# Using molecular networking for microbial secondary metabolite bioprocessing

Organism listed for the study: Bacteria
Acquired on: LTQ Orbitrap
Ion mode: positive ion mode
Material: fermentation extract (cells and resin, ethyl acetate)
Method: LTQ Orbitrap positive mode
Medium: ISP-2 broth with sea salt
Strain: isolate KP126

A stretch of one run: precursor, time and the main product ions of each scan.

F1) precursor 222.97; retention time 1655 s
(81.8674 32)
(97.9582 32)
(98.9842 108)
(124.9998 165)
(150.0208 30)
(160.9764 999)
(199.1962 50)
(203.9782 75)
(204.0625 276)

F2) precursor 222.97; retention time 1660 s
(98.9841 79)
(121.9873 31)
(124.9997 137)
(160.9764 999)
(178.0087 30)
(182.9832 41)
(189.9252 32)
(199.1982 48)
(199.2252 34)
(200.0873 35)
(203.9770 49)
(204.0612 290)
(211.2577 30)

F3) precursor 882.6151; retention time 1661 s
(231.7942 69)
(265.9375 71)
(265.9976 76)
(273.8183 644)
(283.1226 65)
(284.0775 130)
(299.2583 636)
(369.2639 322)
(373.2571 90)
(387.2744 679)
(448.1864 123)
(523.4720 919)
(645.3875 112)
(654.1829 72)
(667.5148 316)
(685.5239 999)
(703.5336 91)
(750.3424 69)
(786.4468 70)
(839.3318 75)
(842.0999 82)
(847.5731 98)

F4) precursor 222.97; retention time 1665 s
(84.9060 30)
(98.9842 137)
(124.9999 113)
(142.9593 32)
(148.1264 33)
(160.9764 999)
(168.8116 35)
(178.1062 33)
(199.1941 53)
(203.9808 45)
(204.0652 285)
(204.1497 56)

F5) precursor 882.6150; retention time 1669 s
(252.0948 104)
(264.1040 93)
(265.9123 66)
(273.8183 660)
(284.0788 105)
(299.2579 576)
(302.8118 73)
(329.2663 75)
(369.2640 282)
(373.1152 59)
(387.2738 599)
(399.3271 61)
(448.1670 124)
(523.4718 798)
(569.3386 57)
(645.3609 138)
(651.9708 88)
(667.5107 270)
(685.5237 999)
(703.5298 144)
(805.6110 85)
(816.2513 69)

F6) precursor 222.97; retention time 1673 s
(53.9311 33)
(61.0073 34)
(62.9935 40)
(94.9924 31)
(95.0891 34)
(98.9844 145)
(120.1057 38)
(125.0000 149)
(160.9766 999)
(165.0197 34)
(195.0262 33)
(201.1386 44)
(203.9797 59)
(204.0639 326)
(204.1491 70)

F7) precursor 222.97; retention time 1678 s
(59.0585 38)
(64.9311 31)
(78.0664 33)
(98.9844 98)
(99.0511 39)
(100.1318 31)
(104.1386 41)
(124.9999 153)
(147.9194 43)
(157.0284 36)
(159.9998 36)
(160.9765 999)
(199.1842 60)
(203.9824 73)
(204.0672 327)
(204.1520 59)

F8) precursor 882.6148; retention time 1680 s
(264.1045 98)
(266.0027 70)
(273.8185 683)
(284.0785 97)
(299.2581 539)
(329.2729 101)
(352.3569 83)
(369.2632 344)
(373.2587 96)
(387.2746 615)
(441.3970 65)
(448.1761 117)
(523.4720 807)
(541.4836 71)
(607.5972 68)
(645.3740 107)
(651.9801 64)
(667.5137 336)
(685.5245 999)
(703.5300 103)
(823.4859 69)
(847.5739 76)

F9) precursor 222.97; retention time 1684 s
(63.0277 41)
(93.9865 37)
(98.9844 99)
(100.8538 35)
(111.1304 34)
(112.0314 31)
(125.0000 116)
(141.0855 35)
(146.0981 31)
(160.9768 999)
(161.9819 37)
(162.1386 32)
(185.9322 35)
(191.8739 35)
(204.0615 324)
(204.1458 65)
(219.8567 38)

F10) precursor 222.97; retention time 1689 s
(96.9544 31)
(96.9919 37)
(98.9845 102)
(100.8927 38)
(124.8409 35)
(125.0000 163)
(133.8461 40)
(160.9767 999)
(184.9650 32)
(203.9797 78)
(204.0638 326)
(204.1481 57)

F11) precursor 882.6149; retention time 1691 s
(252.1047 106)
(264.1048 82)
(273.8184 711)
(284.0789 159)
(299.2581 614)
(329.2779 96)
(333.1071 66)
(369.2633 397)
(373.2606 81)
(387.2740 740)
(448.1878 139)
(488.7344 64)
(507.4063 69)
(523.4717 805)
(584.9792 65)
(624.2453 63)
(645.3851 138)
(667.5126 345)
(685.5237 999)
(703.5263 121)
(842.1802 108)
(847.5734 92)

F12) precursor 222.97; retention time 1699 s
(53.9566 42)
(62.9968 33)
(68.0913 36)
(72.9005 44)
(92.0730 32)
(95.9056 37)
(98.9844 104)
(112.0530 33)
(125.0000 126)
(138.0287 33)
(150.1700 33)
(160.9767 999)
(182.0336 33)
(185.9498 30)
(199.2050 55)
(203.9817 54)
(204.0660 345)
(204.1499 90)

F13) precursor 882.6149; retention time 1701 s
(252.0988 73)
(264.1044 118)
(265.9436 76)
(272.2631 65)
(273.8180 699)
(284.0778 147)
(299.2580 551)
(329.2792 77)
(353.1696 71)
(369.2633 331)
(387.2739 599)
(448.1858 103)
(523.4713 846)
(584.7964 75)
(604.6064 64)
(645.3839 102)
(651.9695 76)
(663.9504 72)
(667.5124 383)
(685.5237 999)
(703.5353 125)
(703.6064 71)

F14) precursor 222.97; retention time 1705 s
(50.9965 32)
(56.9105 33)
(63.9055 37)
(65.8973 36)
(78.0173 42)
(79.0735 35)
(98.9844 115)
(125.0000 122)
(127.8803 30)
(141.1421 32)
(148.0071 31)
(158.9257 35)
(160.9767 999)
(173.1141 36)
(174.8475 33)
(203.9784 47)
(204.0626 303)
(204.1478 60)

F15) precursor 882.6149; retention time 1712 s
(252.1055 69)
(264.1049 72)
(265.9690 97)
(273.8186 621)
(284.0787 107)
(299.2585 487)
(329.2780 102)
(364.4426 70)
(369.2643 343)
(387.2750 717)
(448.1834 110)
(523.4719 735)
(561.1594 67)
(645.3881 121)
(667.5137 325)
(677.8312 69)
(685.5246 999)
(696.0197 75)
(703.5334 148)
(772.0036 68)
(816.2448 76)
(847.5685 74)

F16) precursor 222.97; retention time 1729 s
(54.0072 32)
(60.9206 38)
(62.0061 39)
(63.0260 35)
(98.9843 95)
(124.9999 140)
(155.9341 37)
(160.9763 999)
(172.0570 38)
(199.1924 74)
(203.9835 64)
(204.0672 395)
(204.1518 50)
(204.8100 47)
(206.8041 42)
(215.0718 40)

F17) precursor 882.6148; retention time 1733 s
(265.8691 88)
(265.9698 88)
(271.9532 92)
(272.8732 107)
(272.9282 148)
(273.0517 157)
(273.8184 177)
(284.0774 162)
(299.2584 460)
(362.6920 91)
(369.2633 437)
(373.2586 107)
(387.2744 777)
(448.2174 79)
(523.4717 718)
(645.3928 113)
(651.9832 97)
(667.5143 327)
(685.5241 999)
(703.5408 116)
(805.6102 99)
(842.1418 79)

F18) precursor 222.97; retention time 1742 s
(68.9331 35)
(83.9141 33)
(92.0677 32)
(98.9843 106)
(125.0000 139)
(160.9768 999)
(175.8970 36)
(190.8054 37)
(193.0309 34)
(199.1985 46)
(203.9809 74)
(204.0651 379)
(204.1499 57)

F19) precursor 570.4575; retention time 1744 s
(204.0696 128)
(273.8182 163)
(284.0781 32)
(315.2881 32)
(371.2272 223)
(553.4301 999)
(554.4337 166)

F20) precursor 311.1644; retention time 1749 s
(135.0439 299)
(161.0958 999)
(162.0994 86)
(177.0542 272)
(203.1063 93)
(203.9876 33)
(204.0725 182)
(237.0908 54)
(255.1010 195)
(264.1038 31)
(273.8178 229)
(284.0779 33)
(293.1727 40)

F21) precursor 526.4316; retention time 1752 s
(204.0693 93)
(273.8182 121)
(327.2008 152)
(509.4042 999)

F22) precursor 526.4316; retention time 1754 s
(204.0710 107)
(273.8184 141)
(327.2016 155)
(341.2687 32)
(448.1871 31)
(509.4049 999)

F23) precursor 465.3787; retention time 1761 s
(146.8830 47)
(177.1116 78)
(184.1434 47)
(203.9848 87)
(204.0694 464)
(239.1507 51)
(252.0959 59)
(264.1047 96)
(271.2633 107)
(273.8183 567)
(274.1688 52)
(283.1751 999)
(284.0780 84)
(315.2895 80)
(329.2696 96)
(350.8458 48)
(359.1065 53)
(365.2071 51)
(386.8330 47)
(394.2347 47)
(429.9644 52)
(448.1755 67)

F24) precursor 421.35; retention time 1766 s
(133.0860 65)
(134.0038 31)
(136.0102 38)
(199.1850 50)
(203.9825 65)
(204.0674 300)
(204.1521 52)
(237.1802 33)
(239.1487 999)
(252.0925 46)
(264.1034 49)
(265.9360 43)
(265.9771 37)
(271.2631 59)
(273.8180 380)
(284.0778 46)
(329.2649 58)
(370.8428 35)
(372.0102 32)
(377.3248 37)
(380.8711 35)
(399.8119 33)

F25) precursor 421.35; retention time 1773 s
(173.8361 55)
(199.1824 91)
(203.9869 110)
(204.0715 525)
(239.1493 999)
(243.2197 57)
(252.0897 69)
(264.1033 69)
(273.8188 643)
(284.0781 109)
(285.0363 58)
(302.2333 61)
(319.3640 53)
(328.2996 49)
(329.2610 91)
(330.3942 59)
(335.1153 72)
(338.2920 57)
(347.2147 58)
(359.8255 60)
(360.8438 60)
(365.1889 49)

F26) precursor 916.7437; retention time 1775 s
(252.0900 39)
(263.8380 32)
(264.1037 49)
(266.0157 33)
(273.8181 347)
(284.0775 48)
(309.2786 999)
(310.2822 103)
(329.2607 45)
(353.3040 31)
(357.2781 33)
(418.3025 36)
(448.1599 48)
(589.4865 30)
(645.3513 50)
(651.9900 31)
(805.6357 33)

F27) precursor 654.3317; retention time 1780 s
(204.0718 117)
(273.8187 171)
(448.1884 32)
(637.3055 999)

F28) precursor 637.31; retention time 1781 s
(203.9854 32)
(204.0701 149)
(204.1548 33)
(264.1045 32)
(273.8182 189)
(284.0780 42)
(525.1785 74)
(581.2420 999)

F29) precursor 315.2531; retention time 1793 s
(185.1175 117)
(203.1279 314)
(259.1905 999)
(273.8184 34)

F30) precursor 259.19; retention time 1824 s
(69.8929 13)
(72.0047 14)
(87.8722 12)
(98.0455 14)
(101.9456 16)
(138.1658 15)
(148.1960 13)
(178.0051 14)
(180.8515 13)
(185.1169 114)
(186.9175 11)
(199.2070 23)
(200.8774 13)
(203.1274 336)
(203.9854 23)
(204.0703 135)
(204.1551 29)
(240.9651 15)
(252.1226 29)
(259.1897 999)

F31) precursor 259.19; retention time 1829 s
(71.0949 15)
(106.8590 18)
(108.8647 18)
(125.0008 19)
(125.0561 22)
(131.9698 20)
(173.9170 22)
(185.1169 130)
(203.1274 299)
(203.9873 26)
(204.0727 185)
(204.1572 35)
(241.1783 22)
(252.1194 32)
(259.1897 999)

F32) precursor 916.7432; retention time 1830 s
(252.1097 31)
(264.1033 43)
(273.8177 256)
(284.0773 43)
(309.2782 999)
(310.2814 122)
(329.2876 30)
(448.1954 40)
(645.4041 47)
(749.1497 30)

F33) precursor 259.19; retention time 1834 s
(73.0888 21)
(78.9998 26)
(91.9169 24)
(95.0194 23)
(119.0652 29)
(136.1720 22)
(153.1121 21)
(159.8727 22)
(178.0032 23)
(185.1168 121)
(193.9702 21)
(198.7633 25)
(203.1275 303)
(203.9900 43)
(204.0749 228)
(204.1591 36)
(217.7600 24)
(246.9529 23)
(259.1897 999)

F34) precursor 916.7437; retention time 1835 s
(264.1034 40)
(273.8179 242)
(284.0786 37)
(309.2783 999)
(310.2813 120)
(448.2150 35)
(645.4257 40)
(805.6229 35)

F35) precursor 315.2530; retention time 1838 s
(185.1169 102)
(203.1273 294)
(204.0735 62)
(259.1898 999)
(273.8177 80)

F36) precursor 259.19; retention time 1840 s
(94.8994 26)
(102.9696 36)
(185.1167 117)
(187.8898 27)
(199.2020 45)
(203.1273 296)
(203.9911 49)
(204.0754 275)
(204.1604 63)
(244.2079 27)
(250.0480 33)
(252.1146 69)
(259.1897 999)

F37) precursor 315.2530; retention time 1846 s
(185.1168 113)
(203.1273 319)
(204.0730 101)
(259.1896 999)
(273.8179 125)

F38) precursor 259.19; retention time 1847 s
(92.9603 46)
(120.0550 53)
(137.0695 48)
(137.8178 44)
(185.1168 121)
(199.2015 62)
(199.2088 47)
(203.1272 308)
(203.9897 76)
(204.0737 429)
(204.1584 75)
(221.1338 45)
(224.1367 42)
(235.9115 40)
(259.1896 999)

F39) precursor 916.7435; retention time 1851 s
(273.8175 219)
(284.0777 43)
(309.2780 999)
(310.2814 113)
(448.2228 36)
(645.4382 52)

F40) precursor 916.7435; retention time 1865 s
(264.1034 36)
(273.8176 194)
(284.0779 37)
(309.2780 999)
(310.2814 115)
(448.2046 45)
(645.4131 37)

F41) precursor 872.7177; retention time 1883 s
(252.1063 38)
(273.8174 233)
(284.0779 52)
(309.2781 999)
(310.2812 107)
(329.2824 35)
(448.1891 35)
(591.4939 47)
(645.3913 47)

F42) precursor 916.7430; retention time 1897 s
(273.8175 156)
(284.0775 34)
(309.2779 999)
(310.2813 112)
(645.3522 32)

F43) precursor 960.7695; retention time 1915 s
(252.0904 39)
(265.9109 34)
(265.9322 44)
(270.2960 32)
(271.9882 36)
(272.2908 33)
(272.3306 33)
(273.0533 42)
(273.8175 86)
(284.0785 50)
(309.2780 999)
(310.2811 113)
(448.1604 61)
(645.3511 47)
(694.9298 31)

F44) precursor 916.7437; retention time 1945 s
(273.8175 133)
(309.2780 999)
(310.2814 102)

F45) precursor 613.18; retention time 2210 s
(204.0757 38)
(239.0941 52)
(273.8171 46)
(285.0085 69)
(286.0077 38)
(287.0050 56)
(299.0605 66)
(300.0600 35)
(301.0567 55)
(355.0684 612)
(356.0690 538)
(357.0658 999)
(358.0656 377)
(373.0945 42)
(579.1220 36)

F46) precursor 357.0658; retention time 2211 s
(204.0747 83)
(268.9772 212)
(269.9765 200)
(270.9738 381)
(271.9731 45)
(273.8171 111)
(285.0084 477)
(286.0081 610)
(287.0049 999)
(288.0041 104)
(303.0186 30)
(304.0182 47)
(305.0150 67)
(341.0337 54)

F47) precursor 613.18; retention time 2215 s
(204.0748 38)
(239.0944 51)
(268.9775 35)
(273.8172 51)
(285.0089 62)
(286.0082 33)
(287.0051 55)
(299.0608 69)
(301.0571 57)
(355.0688 604)
(356.0693 619)
(357.0661 999)
(358.0659 383)
(373.0955 44)
(375.0762 33)
(579.1226 41)

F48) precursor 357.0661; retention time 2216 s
(204.0777 111)
(268.9775 167)
(269.9769 225)
(270.9740 405)
(271.9734 66)
(273.8175 144)
(285.0089 481)
(286.0084 636)
(287.0052 999)
(288.0045 198)
(303.0183 32)
(304.0196 46)
(305.0156 63)
(340.0366 38)
(341.0331 51)

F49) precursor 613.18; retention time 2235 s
(239.0942 48)
(268.9774 34)
(285.0085 64)
(287.0049 46)
(299.0606 62)
(301.0570 46)
(355.0685 602)
(356.0691 435)
(357.0661 999)
(358.0656 123)
(373.0947 41)
(375.0758 31)
(579.1219 43)

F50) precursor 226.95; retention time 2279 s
(90.9766 910)
(158.9637 999)
(182.1532 96)
(199.1805 35)
(204.0773 168)

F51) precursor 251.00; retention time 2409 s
(98.9842 709)
(174.9920 999)
(204.0753 217)
(204.1609 34)

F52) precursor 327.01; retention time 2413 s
(98.9842 101)
(174.9920 302)
(204.0751 67)
(250.9998 999)
(273.8178 85)

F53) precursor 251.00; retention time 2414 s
(98.9842 716)
(174.9920 999)
(199.2125 41)
(203.9917 31)
(204.0763 206)
(204.1605 38)

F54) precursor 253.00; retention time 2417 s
(62.9369 35)
(83.9161 40)
(96.9396 40)
(97.0441 32)
(98.9842 999)
(105.9323 34)
(109.1192 39)
(114.1314 33)
(152.1481 42)
(155.0831 36)
(174.9920 670)
(175.9950 37)
(176.9890 623)
(192.8852 34)
(203.9918 65)
(204.0767 359)
(204.1612 64)
(238.2232 34)

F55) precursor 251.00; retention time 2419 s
(78.0813 34)
(98.9842 744)
(174.9921 999)
(199.2003 38)
(203.9928 43)
(204.0770 218)
(204.1625 34)

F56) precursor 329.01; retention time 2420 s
(98.9842 140)
(174.9920 341)
(176.9891 151)
(204.0791 94)
(250.9999 538)
(252.0031 74)
(252.9969 999)
(273.8180 117)

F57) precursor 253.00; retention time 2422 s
(59.9905 39)
(63.0281 46)
(65.9274 42)
(98.9842 999)
(99.0266 36)
(135.0129 39)
(151.1723 42)
(174.9921 714)
(175.9953 58)
(176.9890 659)
(178.0788 43)
(179.8492 42)
(185.8742 39)
(197.2108 45)
(199.2014 69)
(199.9048 40)
(203.9943 80)
(204.0785 407)
(204.1631 69)
(204.9791 45)
(210.7665 42)
(231.9588 40)

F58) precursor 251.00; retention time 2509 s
(98.9842 713)
(174.9921 999)
(203.9918 39)
(204.0768 181)
(204.1614 32)

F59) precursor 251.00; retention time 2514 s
(98.9842 719)
(174.9919 999)
(204.0760 179)

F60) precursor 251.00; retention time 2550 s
(98.9842 737)
(174.9920 999)
(204.0793 169)
(204.1649 35)

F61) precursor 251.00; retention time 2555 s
(98.9842 729)
(174.9919 999)
(193.0023 33)
(204.0797 174)
(204.1643 31)
